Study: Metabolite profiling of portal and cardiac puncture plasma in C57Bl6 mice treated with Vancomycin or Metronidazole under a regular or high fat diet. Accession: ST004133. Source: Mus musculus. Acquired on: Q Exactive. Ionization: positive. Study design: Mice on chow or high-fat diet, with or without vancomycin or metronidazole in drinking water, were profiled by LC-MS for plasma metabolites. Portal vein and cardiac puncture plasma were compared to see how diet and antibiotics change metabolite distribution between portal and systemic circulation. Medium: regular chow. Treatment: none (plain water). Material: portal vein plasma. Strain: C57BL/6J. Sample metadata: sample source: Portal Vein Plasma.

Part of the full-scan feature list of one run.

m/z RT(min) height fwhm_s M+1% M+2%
132.076 5.41 2.9e5 2 - -
364.119 5.41 2.4e5 1 - -
130.049 5.41 2.3e5 10 - -
342.137 5.42 2.1e5 2 - -
203.034 5.43 1.9e5 5 - -
617.429 5.43 2.5e5 8 27 -
144.008 5.43 2.3e5 4 - -
219.009 5.44 4.1e5 5 - -
122.096 5.44 3.6e5 62 - -
120.011 5.44 3.1e5 5 - -
223.964 5.44 2.2e5 5 - -
168.112 5.44 1.7e5 4 - -
183.112 5.45 4.7e5 5 - -
186.061 5.45 1.8e5 6 - -
158.026 5.45 1.1e6 52 - -
80.024 5.47 1.7e6 2 - -
244.077 5.47 1.6e6 8 9 -
708.141 5.47 9.1e5 4 38 17
181.052 5.47 7.4e5 6 - -
141.003 5.47 4.8e5 6 - -
312.128 5.47 2.9e5 5 19 -
697.483 5.47 1.7e5 7 84 -
125.070 5.47 1.0e6 2 - -
155.053 5.47 6.4e5 3 - -
248.062 5.48 2.7e5 3 - -
222.096 5.48 8.1e5 13 10 -
226.109 5.48 2.6e5 5 12 -
617.931 5.48 1.7e5 8 - -
133.071 5.48 1.6e5 4 - -
204.086 5.49 9.3e5 13 - -
226.081 5.49 8.1e5 5 - -
112.050 5.50 1.7e5 5 - -
215.092 5.50 1.6e6 75 4 -
774.536 5.50 1.3e6 3 53 -
772.520 5.51 2.3e5 3 49 -
125.070 5.52 1.8e6 3 7 -
752.551 5.53 1.6e6 3 50 -
151.096 5.53 7.5e5 74 - -
762.536 5.53 2.9e5 3 46 -
372.256 5.53 1.8e5 5 18 -
344.225 5.54 1.8e6 6 - -
140.106 5.54 2.5e5 12 - -
790.531 5.54 2.4e6 3 48 -
80.020 5.54 4.6e5 25 - -
327.199 5.54 2.2e5 5 17 -
345.229 5.55 3.0e5 6 14 -
788.515 5.55 2.8e5 5 47 -
549.413 5.55 2.0e5 4 59 -
792.546 5.55 2.5e6 3 45 16
724.521 5.55 1.2e6 3 47 -
362.333 5.55 3.0e5 4 27 -
734.506 5.55 2.1e5 4 47 -
387.355 5.55 1.8e5 4 - -
778.567 5.56 2.7e6 3 48 -
782.598 5.56 5.4e5 5 - -
722.506 5.56 2.5e5 3 51 -
360.336 5.57 9.6e5 4 27 -
205.067 5.57 9.0e5 10 - -
139.042 5.57 1.7e5 5 - -
385.086 5.57 1.9e6 4 19 9
783.601 5.57 2.6e5 5 - -
388.391 5.58 3.8e5 4 29 -
245.148 5.58 1.9e5 8 11 -
428.246 5.58 1.9e5 10 30 -
668.463 5.58 1.7e5 8 - -
267.153 5.58 4.6e5 8 15 -
84.944 5.58 3.1e5 1 - -
754.567 5.59 1.1e6 3 47 -
762.499 5.59 3.2e5 3 45 -
750.536 5.59 2.0e6 3 51 -
780.581 5.59 5.9e5 8 42 -
214.084 5.59 2.2e5 10 - -
639.443 5.59 1.7e5 7 61 -
186.075 5.60 2.9e5 13 13 -
84.943 5.60 2.1e5 2 - -
391.281 5.60 1.8e5 67 32 -
726.537 5.60 6.1e5 3 38 -
728.553 5.60 6.0e5 3 42 -
736.521 5.61 1.7e5 3 - -
738.501 5.61 6.2e5 3 47 -
474.203 5.61 1.8e5 4 - -
332.307 5.62 2.7e5 6 - -
771.564 5.62 2.6e5 4 - -
342.371 5.62 2.1e5 3 28 -
745.492 5.63 2.8e5 3 46 -
700.522 5.63 5.1e5 3 42 -
164.073 5.64 3.7e5 4 - -
173.091 5.64 5.4e5 5 9 -
758.598 5.64 5.0e5 3 49 -
276.068 5.64 2.8e5 4 13 -
690.475 5.64 1.7e5 7 - -
368.286 5.64 1.7e5 3 27 -
82.726 5.65 1.8e5 3 - -
185.128 5.65 3.6e5 5 9 -
366.289 5.66 5.4e5 4 24 -
581.329 5.66 2.0e5 4 38 -
81.017 5.66 2.4e6 2 - -
731.572 5.66 5.4e5 3 - -
214.084 5.66 2.1e5 4 - -
760.612 5.66 1.7e5 4 47 -
155.081 5.66 1.6e5 5 - -
730.568 5.67 1.2e6 3 - -
80.024 5.67 1.0e6 3 - -
74.096 5.68 2.8e6 3 - -
732.582 5.68 3.9e5 4 41 13
81.017 5.68 2.4e6 22 - -
714.501 5.68 3.0e5 3 45 -
226.142 5.68 2.6e5 6 - -
348.324 5.68 1.8e5 6 - -
79.611 5.68 1.6e5 3 - -
702.537 5.69 3.1e5 3 - -
677.241 5.69 2.9e5 5 33 -
254.158 5.69 2.9e5 12 - -
571.425 5.69 2.2e5 4 55 -
270.314 5.70 3.7e5 4 22 -
704.552 5.70 2.3e5 3 - -
184.143 5.70 1.7e5 3 - -
130.158 5.71 1.0e6 24 - -
340.355 5.72 1.4e6 5 24 -
374.339 5.73 3.5e5 5 25 -
496.204 5.73 2.5e5 9 43 -
130.158 5.74 1.2e6 1 - -
144.981 5.74 6.1e5 9 - -
468.438 5.74 4.1e5 3 - -
262.178 5.74 3.1e5 6 18 -
361.271 5.75 3.2e5 4 28 -
621.298 5.75 1.7e5 3 36 -
83.060 5.76 6.0e5 30 - -
130.158 5.76 1.6e6 2 - -
157.060 5.76 5.6e5 4 5 -
335.092 5.76 1.8e5 5 - -
747.538 5.77 1.8e5 3 41 -
368.422 5.79 2.4e6 3 27 3
130.158 5.79 2.1e6 1 - -
312.324 5.79 3.4e5 7 - -
440.407 5.79 7.7e5 3 30 5
517.194 5.80 2.3e5 5 - -
534.375 5.80 1.8e5 6 - -
346.308 5.80 1.4e6 4 24 -
258.107 5.80 4.6e5 5 14 -
615.175 5.80 2.5e5 4 46 -
155.081 5.81 2.4e5 5 - -
286.308 5.81 1.7e5 3 - -
112.050 5.81 5.6e5 5 5 -
173.091 5.82 1.0e6 4 9 -
228.267 5.82 9.9e5 5 15 -
516.191 5.82 8.7e5 5 - -
342.370 5.83 9.0e5 5 23 -
163.132 5.83 6.5e5 71 - -
340.391 5.83 5.4e5 3 23 -
87.055 5.83 2.2e5 10 - -
593.438 5.83 1.9e5 4 75 -
166.071 5.83 1.4e6 1 - -
136.042 5.84 6.2e5 4 6 -
388.251 5.85 1.3e6 5 17 -
372.240 5.85 1.8e5 3 41 -
166.071 5.85 2.1e6 1 8 -
139.049 5.85 1.6e6 2 - -
472.272 5.86 4.8e5 7 - -
102.127 5.86 4.5e5 18 - -
188.053 5.86 2.3e5 3 - -
358.225 5.86 2.1e5 3 - -
603.289 5.87 2.0e5 3 33 -
258.277 5.87 4.5e5 3 17 -
203.052 5.87 2.7e5 7 - -
242.283 5.88 2.9e5 3 19 -
337.210 5.88 1.7e5 3 - -
244.077 5.88 6.0e5 6 - -
312.360 5.88 4.5e5 3 26 -
186.221 5.88 2.7e5 13 13 -
300.287 5.88 2.6e5 4 - -
328.318 5.89 2.1e5 3 26 -
318.277 5.89 2.4e5 5 25 -
211.043 5.90 1.7e5 7 - -
314.339 5.90 1.6e5 7 - -
169.075 5.90 1.8e6 3 11 -
200.236 5.90 1.0e6 3 15 -
277.087 5.90 2.4e5 5 11 -
271.204 5.91 1.7e5 3 - -
212.117 5.91 6.3e5 4 15 -
430.386 5.91 3.0e5 3 - -
302.303 5.91 1.7e5 3 22 -
348.323 5.92 5.1e5 5 29 -
245.184 5.93 7.7e5 5 14 -
570.116 5.94 1.2e6 3 27 11
198.184 5.94 4.2e5 71 - -
216.031 5.95 1.6e6 4 9 5
284.329 5.95 5.7e5 3 19 -
364.119 5.95 4.4e5 1 - -
226.142 5.95 4.0e5 6 13 -
246.093 5.95 2.6e5 4 10 -
342.137 5.95 2.5e5 1 - -
87.055 5.95 2.5e5 18 - -
224.111 5.95 2.5e5 2 - -
261.143 5.95 2.0e5 2 - -
230.246 5.95 8.5e5 3 16 -
112.050 5.95 4.2e5 1 - -
792.546 5.95 2.3e5 1 38 22
331.037 5.96 3.7e5 4 14 9
402.355 5.96 2.7e5 3 26 -
615.450 5.96 2.0e5 4 69 -
231.169 5.97 1.9e6 5 - -
278.246 5.98 3.7e5 3 21 -
172.205 5.99 2.4e5 3 14 10
232.172 5.99 2.2e5 5 - -
150.054 5.99 2.4e5 4 10 -
112.050 6.00 2.7e6 5 4 -
487.175 6.00 1.4e6 3 18 5
339.204 6.00 5.7e5 3 24 -
314.303 6.00 2.4e5 3 24 -
144.981 6.00 2.2e6 22 - -
146.979 6.00 1.3e6 21 - -
156.032 6.00 6.4e5 5 - -
509.157 6.00 3.2e5 3 - -
218.047 6.01 1.8e6 4 8 5
143.153 6.01 3.3e5 67 10 -
158.026 6.03 9.3e5 24 - -
171.148 6.03 4.7e5 73 - -
266.073 6.03 2.8e6 3 9 1
130.060 6.03 5.4e5 4 4 -
139.122 6.03 3.9e5 34 - -
182.189 6.03 2.3e5 4 23 -
364.118 6.04 1.9e5 1 - -
130.151 6.04 2.6e5 4 - -
353.220 6.05 1.8e6 3 23 4
465.811 6.05 8.3e5 3 12 99
186.221 6.05 4.6e5 3 14 -
469.807 6.05 3.0e5 3 - -
463.813 6.05 2.8e5 3 - -
202.215 6.05 5.0e5 3 24 -
773.154 6.05 3.1e5 3 51 20
391.072 6.05 1.8e5 2 - -
409.063 6.06 8.2e5 3 19 -
195.148 6.06 3.5e5 4 - -
425.037 6.06 3.5e5 4 21 27
139.020 6.06 1.7e5 3 - -
306.240 6.07 1.8e5 3 13 -
131.155 6.07 4.5e5 4 - -
157.169 6.07 2.5e5 3 - -
637.463 6.07 1.9e5 4 - -
114.091 6.07 1.7e5 9 - -
295.285 6.07 2.7e5 3 15 38
302.212 6.08 1.1e6 3 20 -
145.169 6.08 3.1e5 67 - -
319.220 6.09 2.4e5 4 14 -
173.200 6.09 2.7e5 11 - -
135.101 6.09 2.5e5 70 - -
150.077 6.09 1.7e5 4 - -
81.017 6.10 1.4e6 8 - -
231.115 6.10 6.3e5 62 - -
228.267 6.10 9.3e5 3 17 -
183.091 6.10 1.8e5 3 - -
250.078 6.11 9.9e5 6 11 -
167.153 6.11 3.0e5 30 - -
202.052 6.11 4.6e5 4 11 -
300.197 6.12 1.2e6 3 16 -
432.277 6.12 1.1e6 5 23 -
430.227 6.12 7.2e5 3 19 5
102.127 6.12 7.0e5 18 - -
124.086 6.12 5.4e5 22 - -
254.210 6.13 1.0e6 3 17 -
228.096 6.13 1.0e6 4 12 -
274.089 6.13 5.7e5 3 15 -
300.287 6.13 3.5e5 4 24 -
628.324 6.13 3.2e5 3 36 -
118.086 6.14 4.1e5 3 7 -
517.302 6.14 2.1e5 5 - -
477.167 6.14 2.3e5 3 - -
223.106 6.15 2.5e6 4 12 -
173.106 6.15 1.6e6 4 11 -
124.086 6.15 4.4e5 4 7 -
245.088 6.15 2.9e5 4 - -
136.075 6.15 2.0e5 3 - -
338.084 6.15 8.3e5 6 - -
171.185 6.15 4.8e5 35 - -
206.080 6.15 2.5e5 4 10 -
516.298 6.16 8.1e5 6 - -
292.225 6.16 2.0e5 3 21 -
101.070 6.16 4.6e5 18 - -
173.077 6.16 3.2e5 6 - -
124.075 6.17 4.6e5 3 10 -
195.115 6.17 1.8e5 2 - -
132.047 6.18 2.1e5 3 - -
286.153 6.19 2.3e5 2 - -
232.062 6.19 1.9e6 3 - -
277.087 6.19 1.2e6 3 - -
86.059 6.19 8.6e5 4 - -
474.202 6.19 5.7e5 2 - -
274.181 6.19 5.5e5 2 - -
217.103 6.19 2.7e5 1 - -
327.204 6.19 1.7e5 1 - -
126.021 6.20 2.4e6 1 - -
544.240 6.20 5.9e5 2 - -
100.111 6.20 2.5e5 39 - -
343.121 6.20 1.4e6 2 - -
255.078 6.20 9.6e5 3 - -
365.103 6.20 5.8e5 3 - -
78.045 6.20 4.8e5 1 - -
353.097 6.20 4.1e5 1 - -
79.023 6.20 3.9e5 4 - -
103.053 6.21 2.1e6 2 - -
204.080 6.21 1.5e6 1 - -
369.381 6.21 8.2e5 2 - -
247.079 6.21 6.3e5 1 - -
77.037 6.21 8.3e5 2 - -
105.064 6.21 8.2e5 2 - -
120.056 6.21 8.0e5 2 - -
78.045 6.21 7.7e5 2 - -
208.042 6.22 9.6e5 2 - -
408.237 6.22 4.4e5 2 - -
144.080 6.24 1.3e6 3 - -
118.064 6.24 2.2e6 4 - -
123.060 6.24 1.7e6 2 - -
230.043 6.25 1.9e6 3 - -
159.954 6.25 1.9e6 2 - -
91.053 6.25 5.4e5 3 - -
160.015 6.25 5.1e5 2 - -
454.075 6.26 2.0e6 2 - -
705.103 6.26 1.2e6 3 - -
159.957 6.27 1.3e6 2 - -
706.096 6.28 9.8e5 2 - -
127.021 6.29 2.2e6 3 - -
773.069 6.29 7.1e5 3 - -
523.045 6.29 1.3e6 3 - -
127.018 6.29 1.2e6 3 - -
108.011 6.29 2.5e6 4 - -
159.958 6.29 2.9e5 2 - -
376.048 6.30 2.5e6 2 - -
626.075 6.30 2.1e6 2 16 29
398.030 6.30 1.7e6 4 - -
751.087 6.30 3.8e5 1 - -
143.048 6.30 6.8e5 3 - -
333.124 6.30 5.9e5 2 - -
124.086 6.30 5.7e5 19 - -
239.147 6.30 4.7e5 17 - -
100.111 6.30 3.9e5 7 - -
278.209 6.30 3.4e5 1 - -
378.044 6.30 3.2e5 2 - -
300.199 6.30 3.0e5 7 - -
232.168 6.30 2.7e5 2 - -
525.040 6.30 2.3e5 2 - -
319.109 6.31 5.9e5 3 - -
112.050 6.31 4.2e5 2 - -
309.178 6.31 3.7e5 2 - -
129.020 6.31 2.6e5 2 - -
273.017 6.31 6.0e5 3 - -
252.033 6.31 3.1e5 1 - -
115.122 6.31 2.2e5 1 - -
648.057 6.31 1.9e5 2 - -
171.079 6.32 1.8e5 2 - -
158.026 6.32 9.0e5 23 - -
286.272 6.32 5.2e5 3 - -
122.096 6.32 3.9e5 18 - -
341.081 6.32 2.4e5 1 - -
467.295 6.32 2.3e5 3 - -
331.121 6.32 1.8e5 2 - -
143.154 6.33 4.0e5 18 - -
528.306 6.33 2.4e5 1 - -
83.060 6.33 4.9e5 20 - -
75.099 6.33 3.1e5 11 - -
80.020 6.33 2.0e5 6 - -
114.091 6.33 1.7e5 6 - -
144.981 6.33 9.7e5 9 - -
139.122 6.33 4.5e5 18 - -
111.091 6.33 1.8e5 6 - -
284.205 6.33 1.6e5 4 - -
169.985 6.34 8.9e5 4 - -
171.185 6.34 5.7e5 19 - -
240.179 6.34 2.5e5 6 - -
87.055 6.34 1.9e5 3 - -
189.029 6.34 1.8e5 3 - -
457.310 6.34 1.8e5 3 - -
146.153 6.34 1.7e5 3 - -
196.153 6.34 1.6e5 4 - -
195.122 6.34 9.6e5 18 - -
146.979 6.34 5.8e5 8 - -
173.200 6.34 2.7e5 12 - -
199.041 6.34 1.9e5 3 - -
130.060 6.34 1.7e5 5 - -
151.096 6.35 5.5e5 18 - -
132.101 6.35 3.1e5 5 - -
173.164 6.35 5.4e5 4 13 -
438.295 6.35 4.0e5 3 - -
257.094 6.35 3.9e5 3 - -
141.065 6.35 3.1e5 3 - -
100.075 6.35 2.2e5 18 - -
142.158 6.35 2.1e5 3 - -
391.281 6.35 2.0e5 19 - -
476.303 6.36 9.7e5 5 31 -
327.065 6.36 1.6e6 4 9 -
349.119 6.37 2.2e5 3 - -
116.106 6.37 1.8e5 8 - -
217.103 6.38 2.8e5 8 - -
548.272 6.38 3.4e5 3 29 -
258.205 6.38 1.8e5 3 - -
528.295 6.38 2.5e5 2 - -
481.259 6.38 2.2e5 3 - -
565.279 6.39 5.0e5 5 28 -
204.044 6.40 9.4e5 5 - -
504.304 6.40 6.1e5 4 - -
